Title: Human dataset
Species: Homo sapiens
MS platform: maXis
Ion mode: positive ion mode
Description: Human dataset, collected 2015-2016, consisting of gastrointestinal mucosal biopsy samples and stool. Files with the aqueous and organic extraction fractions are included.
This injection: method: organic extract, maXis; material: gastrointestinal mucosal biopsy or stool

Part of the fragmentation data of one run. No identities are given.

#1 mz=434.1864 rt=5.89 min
mass/charge,relative abundance
107.087,28
119.086,100
120.089,17
124.991,11
131.016,8
133.066,8
135.081,57
144.026,16
153.030,17
161.094,9
166.039,25
169.051,17
175.043,19
185.014,22
203.021,9
233.077,27
300.112,10
303.121,16

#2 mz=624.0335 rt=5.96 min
mass/charge,relative abundance
477.990,5
540.006,12
558.017,5
622.031,100

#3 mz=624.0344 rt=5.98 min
mass/charge,relative abundance
477.990,6
540.006,14
622.030,100

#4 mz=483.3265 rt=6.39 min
mass/charge,relative abundance
104.107,26
125.001,8
184.073,100
185.076,15
258.112,5
299.258,9
300.259,6
464.319,9
483.325,7

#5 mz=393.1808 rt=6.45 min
mass/charge,relative abundance
114.966,8
149.024,15
168.144,11
247.928,10
260.992,8
261.108,8
274.859,8
285.986,8
291.896,10
309.993,9
311.950,12
328.906,8
343.181,15
344.210,8
371.973,8
373.965,14
391.241,9
393.181,100

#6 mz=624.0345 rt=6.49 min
mass/charge,relative abundance
477.989,5
540.006,12
558.016,4
622.030,100

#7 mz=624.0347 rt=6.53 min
mass/charge,relative abundance
477.989,4
540.007,12
558.015,4
622.031,100

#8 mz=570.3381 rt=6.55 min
mass/charge,relative abundance
104.106,16
125.000,23
184.041,14
184.074,100
195.027,9
222.087,14
256.092,14
270.010,8
312.121,10
344.206,11
350.106,10
358.689,10
368.183,9
412.205,11
450.224,10
467.693,10
473.198,14
540.032,12

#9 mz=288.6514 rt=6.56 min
mass/charge,relative abundance
118.922,14
125.000,16
136.931,100
154.940,29
172.955,16
173.959,14
174.946,16
184.071,38
192.959,26
196.933,20
210.966,20
224.006,14
224.079,14
228.980,15
231.925,14
256.025,26
258.025,15
272.990,30

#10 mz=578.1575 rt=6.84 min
mass/charge,relative abundance
104.107,100
112.990,66
169.045,35
180.956,40
181.028,30
184.073,89
240.102,34
254.995,32
268.152,51
295.194,37
296.059,38
331.217,48
339.283,43
389.127,29
422.024,30
449.194,32
475.213,48
478.260,34

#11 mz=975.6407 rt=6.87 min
mass/charge,relative abundance
104.107,17
184.074,24
459.249,13
478.327,6
496.341,100
497.343,27
498.347,8
518.322,14
519.325,5

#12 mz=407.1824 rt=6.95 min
mass/charge,relative abundance
105.111,9
112.112,8
137.053,9
179.113,8
184.073,11
197.987,8
204.011,9
223.200,8
236.842,8
244.029,8
254.993,8
306.359,9
339.218,13
349.120,14
355.131,8
355.223,8
375.049,9
407.183,100

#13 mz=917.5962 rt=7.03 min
mass/charge,relative abundance
104.108,14
155.013,11
216.063,14
266.282,17
284.292,10
339.290,100
340.293,36
341.294,15
438.298,52
439.302,17
462.296,36
463.299,10
480.307,100
481.313,23
485.265,28
522.355,12
544.338,28
545.337,14

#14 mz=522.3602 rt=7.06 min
mass/charge,relative abundance
104.108,21
125.001,7
184.075,100
185.077,6
339.290,5
504.346,4
522.357,14

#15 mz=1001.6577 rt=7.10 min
mass/charge,relative abundance
104.107,11
184.074,22
339.294,8
480.308,8
485.257,4
504.345,9
522.354,100
523.359,26

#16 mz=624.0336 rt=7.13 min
mass/charge,relative abundance
477.990,5
540.006,14
558.017,5
622.030,100

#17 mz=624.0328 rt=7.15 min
mass/charge,relative abundance
477.989,5
540.006,14
558.019,4
622.030,100

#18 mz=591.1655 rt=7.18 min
mass/charge,relative abundance
104.107,23
112.989,14
184.076,100
206.912,15
225.057,14
236.983,14
240.097,15
244.990,13
247.245,15
252.963,14
270.063,13
281.788,19
292.928,14
321.215,19
339.221,13
401.184,14
417.255,16
434.732,17

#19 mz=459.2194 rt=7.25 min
mass/charge,relative abundance
115.963,38
120.023,39
136.934,100
154.942,45
165.026,40
192.954,51
209.054,37
216.983,34
229.136,33
246.188,34
292.299,63
310.320,41
334.165,46
367.652,33
378.248,36
431.746,33
441.211,66
459.215,72

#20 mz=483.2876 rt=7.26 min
mass/charge,relative abundance
136.929,26
151.008,15
176.990,46
184.068,15
192.963,18
195.001,21
252.919,14
313.273,16
339.289,26
364.970,15
425.237,16
428.236,15
441.206,19
442.210,14
443.254,100
459.217,55
460.222,21
477.230,29

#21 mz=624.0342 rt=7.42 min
mass/charge,relative abundance
477.990,6
540.007,13
558.017,4
622.031,100

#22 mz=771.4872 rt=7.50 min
mass/charge,relative abundance
184.071,8
185.010,4
296.128,4
324.131,4
339.307,4
341.307,8
342.313,4
356.770,4
414.152,3
438.192,4
463.146,3
535.589,3
573.803,4
622.005,6
685.378,4
695.230,4
706.612,4
771.486,100

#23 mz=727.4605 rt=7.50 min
mass/charge,relative abundance
171.066,4
184.074,10
185.070,4
272.154,3
289.965,3
323.218,3
341.308,3
348.113,3
380.997,3
410.498,3
419.193,3
459.203,3
485.229,4
531.649,3
635.678,3
639.296,4
642.243,3
727.459,100

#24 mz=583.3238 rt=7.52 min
mass/charge,relative abundance
98.984,28
155.011,100
184.076,18
229.937,14
267.268,16
287.965,11
297.131,12
317.060,18
341.305,71
342.304,15
383.248,13
395.026,12
459.224,13
475.989,12
477.232,12
478.230,13
534.247,12
558.020,33

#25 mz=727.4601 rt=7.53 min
mass/charge,relative abundance
139.078,2
147.081,2
159.115,2
184.073,5
347.167,2
362.169,3
397.347,2
447.257,2
447.349,2
451.158,2
463.218,2
531.212,2
547.374,3
614.214,3
641.365,4
694.076,2
722.067,2
727.459,100

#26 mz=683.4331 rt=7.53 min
mass/charge,relative abundance
184.075,3
239.110,2
332.347,3
341.301,2
347.174,2
391.033,4
459.230,3
477.226,2
482.322,2
495.242,2
518.256,2
520.796,2
594.702,2
597.339,3
622.029,2
639.288,4
640.290,6
683.434,100

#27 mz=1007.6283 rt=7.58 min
mass/charge,relative abundance
104.109,8
155.013,6
184.075,15
216.063,15
310.305,9
311.311,6
341.305,100
342.306,26
354.300,7
421.273,16
464.312,26
465.315,11
482.322,97
483.330,28
504.307,6
524.369,43
525.375,16
526.298,14

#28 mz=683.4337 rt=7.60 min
mass/charge,relative abundance
127.117,1
161.112,1
184.074,2
242.164,1
253.939,1
292.231,1
311.227,1
383.233,1
459.242,1
477.229,2
478.233,2
487.269,1
495.252,1
508.315,1
524.367,1
546.348,1
640.302,1
683.434,100

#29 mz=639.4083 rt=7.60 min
mass/charge,relative abundance
104.108,1
124.997,1
184.074,24
185.076,2
186.082,1
197.078,1
335.096,1
341.307,1
459.311,2
553.309,1
602.013,1
639.408,100

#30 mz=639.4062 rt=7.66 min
mass/charge,relative abundance
104.109,1
184.074,13
185.076,2
214.118,1
271.153,1
290.761,2
332.684,1
337.259,2
452.740,1
477.246,3
510.110,2
510.774,2
524.395,2
538.011,1
602.026,3
622.019,3
635.711,1
639.406,100

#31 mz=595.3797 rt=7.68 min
mass/charge,relative abundance
104.106,1
118.070,1
174.066,1
184.070,4
220.958,1
243.119,1
284.164,3
287.134,1
314.073,1
342.244,1
434.204,1
453.312,1
477.240,1
478.238,1
478.327,1
507.355,2
509.273,1
595.379,100

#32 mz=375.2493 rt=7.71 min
mass/charge,relative abundance
128.954,4
162.951,6
171.039,5
171.094,4
172.037,4
183.043,5
184.070,5
196.026,4
197.037,5
209.046,5
210.916,4
227.058,12
228.066,5
245.068,16
263.082,5
294.909,5
341.243,5
375.249,100

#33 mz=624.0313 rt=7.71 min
mass/charge,relative abundance
477.988,6
540.006,13
558.015,4
622.029,100

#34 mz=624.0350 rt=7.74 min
mass/charge,relative abundance
393.970,4
477.990,5
540.006,15
558.016,5
622.030,100

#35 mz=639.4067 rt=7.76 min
mass/charge,relative abundance
104.101,9
184.075,44
184.114,9
211.097,14
270.990,10
322.738,9
331.222,11
335.203,8
427.069,9
454.339,9
458.126,10
464.358,9
508.140,9
511.429,9
591.237,9
602.016,12
622.028,14
639.406,100

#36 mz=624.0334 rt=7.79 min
mass/charge,relative abundance
477.989,4
540.006,12
558.016,4
622.030,100

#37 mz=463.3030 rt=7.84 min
mass/charge,relative abundance
155.009,7
294.316,100
295.318,8
312.325,31
392.293,8
448.319,7
463.303,25

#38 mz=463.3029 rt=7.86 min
mass/charge,relative abundance
155.011,5
294.316,100
295.320,7
312.327,30
392.291,6
448.319,7
463.303,62

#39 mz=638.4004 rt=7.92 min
mass/charge,relative abundance
125.001,6
184.073,100
185.078,12
186.078,4
636.428,7
638.400,10

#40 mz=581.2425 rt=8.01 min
mass/charge,relative abundance
123.122,10
147.120,15
179.975,10
193.120,16
231.080,9
239.057,12
260.165,11
283.112,10
307.088,10
352.984,11
393.089,61
394.090,12
408.655,9
413.141,11
525.182,32
526.185,10
529.001,10
581.244,100

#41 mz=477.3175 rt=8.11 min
mass/charge,relative abundance
96.019,9
98.986,9
149.082,10
216.099,8
217.067,8
220.120,8
260.949,8
267.288,9
275.015,8
293.085,9
301.098,8
308.333,21
329.200,8
337.168,11
349.218,8
412.215,9
434.207,8
477.320,100

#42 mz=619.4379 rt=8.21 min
mass/charge,relative abundance
184.074,14
269.940,8
290.927,7
291.940,7
331.955,13
351.962,8
393.971,19
413.978,13
415.971,14
455.988,17
457.984,9
475.995,17
477.989,34
478.988,7
540.007,100
541.011,8
558.017,35
619.439,19

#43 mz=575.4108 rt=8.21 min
mass/charge,relative abundance
184.069,8
187.012,7
234.200,7
257.248,6
309.106,6
329.072,6
346.996,7
349.671,9
351.179,6
369.200,6
389.044,7
393.342,6
396.190,7
449.279,6
471.224,6
478.333,6
531.291,7
575.413,100

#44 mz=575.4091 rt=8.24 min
mass/charge,relative abundance
134.069,5
201.226,5
214.914,4
218.130,7
263.894,6
279.956,5
281.156,4
313.315,5
337.277,5
348.948,5
405.492,5
405.893,5
426.015,7
450.215,5
471.732,6
478.321,6
487.246,6
575.411,100

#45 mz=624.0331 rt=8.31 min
mass/charge,relative abundance
477.990,6
540.007,14
558.016,6
622.030,100

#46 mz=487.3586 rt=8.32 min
mass/charge,relative abundance
119.087,6
125.995,6
159.009,7
181.172,7
183.176,6
211.063,8
227.058,5
275.152,6
276.865,6
276.895,5
279.042,7
287.074,7
299.183,6
320.272,7
351.425,6
381.979,9
478.333,7
487.357,100

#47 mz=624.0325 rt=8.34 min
mass/charge,relative abundance
477.989,6
540.005,14
558.016,5
622.029,100

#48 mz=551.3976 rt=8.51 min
mass/charge,relative abundance
104.107,23
124.998,19
131.002,25
149.014,26
167.022,17
173.021,30
184.074,100
206.127,15
243.143,24
319.194,30
336.336,14
337.205,51
337.276,17
338.214,17
369.336,59
374.258,41
374.763,25
382.335,16

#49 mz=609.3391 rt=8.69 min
mass/charge,relative abundance
184.072,7
283.910,6
309.330,7
310.265,5
320.215,6
321.216,6
326.190,8
332.877,6
357.965,6
383.244,6
395.235,7
402.201,6
417.810,6
443.665,6
471.240,5
476.195,7
539.408,6
609.340,100

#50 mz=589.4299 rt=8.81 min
mass/charge,relative abundance
177.026,9
218.166,10
236.925,11
293.917,9
307.297,8
320.858,7
331.221,9
351.057,8
361.227,7
375.011,8
413.950,7
425.747,7
427.358,9
450.116,8
478.333,8
559.022,8
587.557,9
589.428,100

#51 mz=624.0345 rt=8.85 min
mass/charge,relative abundance
477.990,6
540.008,16
558.017,6
622.031,100

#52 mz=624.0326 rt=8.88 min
mass/charge,relative abundance
477.988,4
540.006,12
558.016,4
622.029,100

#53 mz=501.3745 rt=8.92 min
mass/charge,relative abundance
109.109,7
116.985,8
134.107,8
137.056,8
149.023,7
163.000,9
216.944,11
221.947,8
243.057,9
246.054,8
322.166,7
323.017,9
335.289,8
389.991,8
409.487,9
416.102,9
433.260,8
501.373,100

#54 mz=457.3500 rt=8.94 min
mass/charge,relative abundance
121.104,6
154.948,7
162.951,4
177.972,5
187.879,5
188.925,4
210.959,5
211.069,5
240.911,5
251.017,6
268.052,5
274.031,6
313.204,6
331.218,12
341.281,5
404.972,7
426.230,6
457.348,100

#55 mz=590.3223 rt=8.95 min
mass/charge,relative abundance
97.069,16
169.028,11
184.072,12
253.274,13
258.060,12
269.096,11
278.209,13
343.915,12
365.955,11
385.684,12
403.148,14
418.431,11
420.086,11
443.109,12
445.143,15
493.390,12
543.271,16
590.318,100

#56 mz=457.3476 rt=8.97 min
mass/charge,relative abundance
98.996,8
123.009,8
123.040,10
201.049,9
212.074,8
228.100,9
229.072,11
235.090,9
259.981,8
300.179,8
313.208,13
326.004,10
354.121,8
384.251,12
401.300,9
409.080,9
416.110,9
457.349,100

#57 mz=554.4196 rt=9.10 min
mass/charge,relative abundance
98.972,13
112.028,64
149.011,14
207.132,15
223.048,27
244.151,100
245.153,13
246.144,15
254.186,13
284.165,14
321.214,26
323.228,13
339.217,37
340.229,13
349.250,14
376.269,43
401.192,13
448.790,13

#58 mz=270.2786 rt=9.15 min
mass/charge,relative abundance
97.067,14
100.991,12
107.089,16
108.080,9
113.987,10
116.106,11
116.951,10
135.949,14
143.004,13
144.136,10
149.947,19
150.968,9
151.950,9
176.986,11
217.018,12
222.996,10
265.255,13
270.279,100

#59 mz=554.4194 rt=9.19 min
mass/charge,relative abundance
112.027,66
137.135,12
149.011,19
207.132,24
216.139,12
223.049,36
244.149,59
321.209,40
322.212,16
339.221,55
339.297,13
340.226,19
357.228,15
358.231,12
362.235,13
376.273,100
376.774,58
377.275,21

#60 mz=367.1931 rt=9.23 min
mass/charge,relative abundance
97.966,7
105.000,21
119.015,8
130.999,8
161.102,8
180.051,6
207.061,7
215.063,6
219.069,7
224.063,8
227.059,7
245.105,7
249.083,7
281.178,8
299.186,11
321.199,9
365.208,12
367.194,100

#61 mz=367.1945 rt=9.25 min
mass/charge,relative abundance
95.088,6
97.966,11
104.999,8
130.078,7
131.087,19
131.158,6
133.031,11
163.049,7
165.981,7
184.004,7
191.039,7
195.071,8
197.025,8
245.096,7
255.093,9
297.119,7
317.195,10
367.193,100

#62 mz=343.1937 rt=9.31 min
mass/charge,relative abundance
105.001,10
110.981,5
118.077,5
119.023,7
121.101,7
130.998,5
137.031,6
152.987,5
161.131,6
171.039,5
183.031,7
194.045,5
207.152,10
209.046,6
211.067,6
241.074,5
263.094,5
343.192,100

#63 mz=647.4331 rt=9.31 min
mass/charge,relative abundance
327.216,4
343.194,100
344.197,25
345.200,4
361.204,30
362.207,7
384.218,4

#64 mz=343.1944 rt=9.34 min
mass/charge,relative abundance
105.000,18
116.008,8
123.015,9
131.088,10
132.992,10
135.115,9
137.028,13
141.975,8
172.103,9
177.025,10
205.052,13
206.022,9
257.088,8
263.093,10
285.128,10
319.195,23
337.202,35
343.194,100

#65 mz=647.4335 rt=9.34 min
mass/charge,relative abundance
327.214,5
343.194,100
344.198,18
361.205,27
362.207,9

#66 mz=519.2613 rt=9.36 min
mass/charge,relative abundance
123.043,7
146.987,7
167.099,6
193.051,6
196.995,6
251.046,5
255.108,5
307.116,7
308.128,5
337.211,5
343.207,8
407.938,6
420.237,8
442.154,6
461.250,6
461.383,6
477.348,5
519.262,100

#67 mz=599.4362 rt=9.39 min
mass/charge,relative abundance
155.966,4
292.111,6
319.195,50
320.199,7
322.228,5
337.205,100
338.207,26
339.202,6
350.192,6
355.216,21
360.220,6
361.206,8
363.216,7
378.240,5
497.200,4
497.288,5
577.255,5
578.800,5

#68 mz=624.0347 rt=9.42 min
mass/charge,relative abundance
477.990,5
540.007,13
558.017,5
622.030,100

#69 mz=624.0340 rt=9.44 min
mass/charge,relative abundance
477.990,6
540.006,13
558.015,5
622.030,100

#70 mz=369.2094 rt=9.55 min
mass/charge,relative abundance
97.969,22
110.974,23
124.001,14
124.088,15
142.949,12
157.035,13
161.998,14
213.080,13
233.080,20
235.074,16
239.096,13
252.101,13
269.122,15
270.973,13
276.981,18
326.215,13
352.134,13
369.211,100

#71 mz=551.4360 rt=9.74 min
mass/charge,relative abundance
139.116,10
184.072,11
257.250,43
258.255,10
283.277,11
294.237,13
295.195,100
296.200,22
303.734,10
313.203,90
314.206,13
316.203,9
331.217,77
332.219,21
336.207,10
349.227,13
411.382,29
412.389,12

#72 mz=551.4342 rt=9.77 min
mass/charge,relative abundance
119.086,24
257.250,25
259.266,14
295.193,59
296.199,25
313.205,100
331.214,75
332.226,19
343.240,14
354.240,12
359.304,17
376.382,12
400.902,12
411.383,27
417.318,17
417.815,12
419.180,18
420.192,16

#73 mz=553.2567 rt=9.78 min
mass/charge,relative abundance
187.154,6
241.088,4
276.227,4
285.139,5
295.193,11
313.205,11
331.217,18
343.196,6
411.382,13
417.322,8
419.185,8
421.196,4
426.324,7
427.345,5
427.761,5
504.357,5
510.512,5
553.256,100

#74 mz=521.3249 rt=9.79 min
mass/charge,relative abundance
167.001,7
180.025,7
184.077,7
188.986,9
204.854,7
211.967,8
213.967,7
233.166,8
257.147,7
267.971,7
315.236,7
339.282,6
370.219,8
418.171,6
465.281,7
506.365,7
519.393,7
521.323,100
